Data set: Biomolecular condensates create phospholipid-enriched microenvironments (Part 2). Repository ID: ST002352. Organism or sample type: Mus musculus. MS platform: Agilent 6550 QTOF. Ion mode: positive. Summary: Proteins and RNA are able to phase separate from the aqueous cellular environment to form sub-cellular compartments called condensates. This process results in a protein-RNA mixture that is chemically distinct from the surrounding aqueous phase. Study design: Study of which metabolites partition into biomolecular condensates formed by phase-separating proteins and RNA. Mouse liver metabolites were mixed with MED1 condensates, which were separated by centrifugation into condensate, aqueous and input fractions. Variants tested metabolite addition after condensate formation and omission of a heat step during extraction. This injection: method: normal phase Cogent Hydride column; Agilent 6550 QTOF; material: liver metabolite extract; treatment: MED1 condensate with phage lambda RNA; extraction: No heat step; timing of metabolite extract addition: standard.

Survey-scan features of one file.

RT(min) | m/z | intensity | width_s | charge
1.22 | 383.4 | 3.8e4 | 43 | -
1.22 | 353.3 | 3.8e4 | 42 | 1
1.22 | 816.4 | 3.8e4 | 7 | 1
1.22 | 225.1 | 3.7e4 | 42 | -
1.24 | 251.0 | 1.7e5 | 12 | -
1.24 | 315.1 | 9.2e4 | 15 | -
1.24 | 538.3 | 4.5e4 | 7 | 1
1.27 | 869.4 | 1.8e6 | 6 | 1
1.27 | 792.6 | 1.3e5 | 6 | 1
1.27 | 927.4 | 1.0e5 | 8 | 1
1.29 | 801.6 | 7.2e4 | 8 | 1
1.29 | 1177.5 | 6.7e4 | 9 | 1
1.30 | 663.5 | 3.6e6 | 7 | 1
1.30 | 885.4 | 3.3e6 | 8 | 1
1.30 | 902.4 | 9.1e5 | 8 | 1
1.30 | 680.5 | 2.1e5 | 7 | 1
1.30 | 1345.1 | 1.7e5 | 4 | 1
1.30 | 1345.6 | 1.5e5 | 5 | 1
1.30 | 1344.6 | 9.5e4 | 5 | -
1.30 | 902.9 | 5.8e4 | 4 | -
1.30 | 708.5 | 4.2e4 | 8 | 1
1.32 | 721.5 | 2.2e5 | 8 | 1
1.32 | 647.5 | 1.3e5 | 9 | 1
1.32 | 943.4 | 1.1e5 | 9 | 1
1.32 | 623.4 | 4.7e4 | 6 | 1
1.34 | 654.3 | 1.8e5 | 7 | 1
1.34 | 637.3 | 7.4e4 | 7 | 1
1.35 | 420.3 | 2.6e5 | 5 | 1
1.35 | 473.3 | 7.8e4 | 5 | -
1.35 | 442.3 | 5.9e4 | 5 | -
1.35 | 474.3 | 4.3e4 | 5 | 1
1.35 | 171.1 | 4.1e4 | 5 | -
1.37 | 149.0 | 9.9e4 | 5 | -
1.37 | 313.1 | 8.4e4 | 4 | -
1.37 | 281.2 | 3.8e4 | 7 | -
1.39 | 438.3 | 4.4e5 | 4 | 1
1.39 | 421.2 | 1.3e5 | 4 | 1
1.39 | 439.3 | 1.1e5 | 4 | 1
1.39 | 327.1 | 9.5e4 | 4 | -
1.39 | 339.3 | 6.5e4 | 6 | -
1.39 | 530.3 | 6.0e4 | 4 | -
1.39 | 325.3 | 6.0e4 | 6 | -
1.39 | 561.5 | 5.7e4 | 4 | -
1.39 | 163.1 | 5.6e4 | 4 | -
1.39 | 325.2 | 3.8e4 | 4 | -
1.40 | 502.3 | 1.4e6 | 5 | 1
1.40 | 485.3 | 1.2e6 | 5 | 1
1.40 | 543.3 | 2.4e5 | 4 | 1
1.40 | 392.3 | 1.4e5 | 5 | -
1.40 | 337.2 | 7.2e4 | 5 | -
1.40 | 133.1 | 3.9e4 | 7 | -
1.42 | 452.3 | 4.1e5 | 5 | 1
1.42 | 453.3 | 9.2e4 | 5 | 1
1.44 | 393.3 | 1.4e7 | 6 | 1
1.44 | 376.3 | 6.1e6 | 6 | 1
1.44 | 751.5 | 3.3e5 | 4 | 1
1.44 | 366.4 | 2.7e5 | 5 | 1
1.44 | 768.5 | 1.0e5 | 4 | 1
1.44 | 434.3 | 9.9e4 | 9 | 1
1.44 | 703.7 | 8.1e4 | 7 | 1
1.44 | 272.2 | 5.5e4 | 10 | -
1.44 | 414.2 | 4.0e4 | 6 | -
1.45 | 198.2 | 2.1e5 | 3 | -
1.45 | 254.2 | 1.3e5 | 8 | -
1.45 | 256.2 | 7.5e4 | 9 | -
1.47 | 338.3 | 1.5e7 | 9 | 1
1.47 | 226.2 | 2.0e6 | 7 | 1
1.47 | 675.7 | 2.0e6 | 10 | 1
1.47 | 228.2 | 1.5e6 | 7 | 1
1.47 | 244.2 | 7.4e5 | 7 | 1
1.47 | 399.2 | 6.1e5 | 6 | 1
1.47 | 208.2 | 3.1e5 | 7 | -
1.47 | 209.2 | 2.7e5 | 7 | 1
1.47 | 444.4 | 1.6e5 | 8 | 1
1.47 | 191.1 | 1.3e5 | 7 | 1
1.47 | 771.6 | 1.3e5 | 4 | 1
1.47 | 173.1 | 1.2e5 | 7 | -
1.47 | 211.2 | 8.5e4 | 5 | -
1.47 | 321.3 | 8.2e4 | 9 | -
1.47 | 193.2 | 7.6e4 | 6 | -
1.47 | 163.1 | 7.5e4 | 7 | -
1.47 | 242.2 | 5.6e4 | 8 | -
1.47 | 95.1 | 5.2e4 | 18 | -
1.47 | 224.2 | 4.5e4 | 7 | -
1.47 | 210.2 | 4.3e4 | 8 | -
1.47 | 175.1 | 4.1e4 | 8 | -
1.47 | 424.3 | 3.9e4 | 9 | -
1.47 | 431.4 | 3.9e4 | 7 | -
1.49 | 310.3 | 3.3e5 | 8 | 1
1.49 | 242.2 | 9.5e4 | 14 | -
1.49 | 673.7 | 7.8e4 | 10 | 1
1.49 | 369.3 | 5.8e4 | 4 | -
1.49 | 410.3 | 5.4e4 | 3 | 1
1.49 | 364.3 | 4.0e4 | 5 | -
1.50 | 352.3 | 1.9e6 | 7 | 1
1.50 | 354.3 | 8.0e5 | 6 | 1
1.50 | 415.2 | 1.2e5 | 13 | 1
1.50 | 282.3 | 7.6e4 | 6 | 1
1.50 | 432.2 | 5.6e4 | 12 | -
1.50 | 212.2 | 5.4e4 | 7 | -
